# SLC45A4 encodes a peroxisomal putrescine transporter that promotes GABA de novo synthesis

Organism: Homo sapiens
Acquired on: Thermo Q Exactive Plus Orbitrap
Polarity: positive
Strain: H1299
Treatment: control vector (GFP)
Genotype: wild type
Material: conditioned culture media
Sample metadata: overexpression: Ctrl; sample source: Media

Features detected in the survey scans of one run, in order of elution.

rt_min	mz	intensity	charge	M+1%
12.59	650.396	5.5e4	-	-
12.62	446.260	4.8e4	-	-
12.62	205.033	4.5e4	-	-
12.63	584.357	5.8e4	-	-
12.68	210.113	5.1e4	-	-
12.72	460.276	6.9e4	-	-
12.72	150.113	5.0e4	-	-
12.75	429.275	4.9e4	-	-
12.75	261.131	4.7e4	-	-
12.77	245.100	4.5e4	-	-
12.79	115.123	4.9e4	-	-
12.85	239.978	4.9e4	-	-
12.86	233.100	9.1e4	-	-
12.86	176.997	6.7e4	-	-
12.88	184.046	5.1e4	-	-
12.91	113.108	1.4e5	-	-
12.91	167.049	5.6e4	-	-
12.91	134.118	5.4e4	-	-
12.91	182.032	4.7e4	-	-
12.94	219.110	1.4e5	-	-
12.94	222.005	1.0e5	-	-
12.94	156.949	7.0e4	-	-
12.94	151.197	1.5e5	-	-
12.94	150.179	1.4e5	-	-
12.94	129.139	1.3e5	-	-
12.94	206.028	4.4e4	-	-
12.95	104.993	1.8e5	-	-
12.95	112.113	7.2e4	-	-
12.95	177.039	5.6e4	-	-
12.95	200.023	1.3e5	-	-
12.95	247.004	6.2e4	-	-
12.96	144.928	8.5e4	-	-
12.96	280.954	7.0e4	-	-
12.96	262.982	6.3e4	-	-
12.97	127.123	4.5e4	-	-
12.98	206.078	4.9e4	-	-
12.98	173.129	5.9e4	-	-
12.98	191.092	4.7e4	-	-
13.00	75.101	5.0e4	-	-
13.00	157.975	5.7e4	-	-
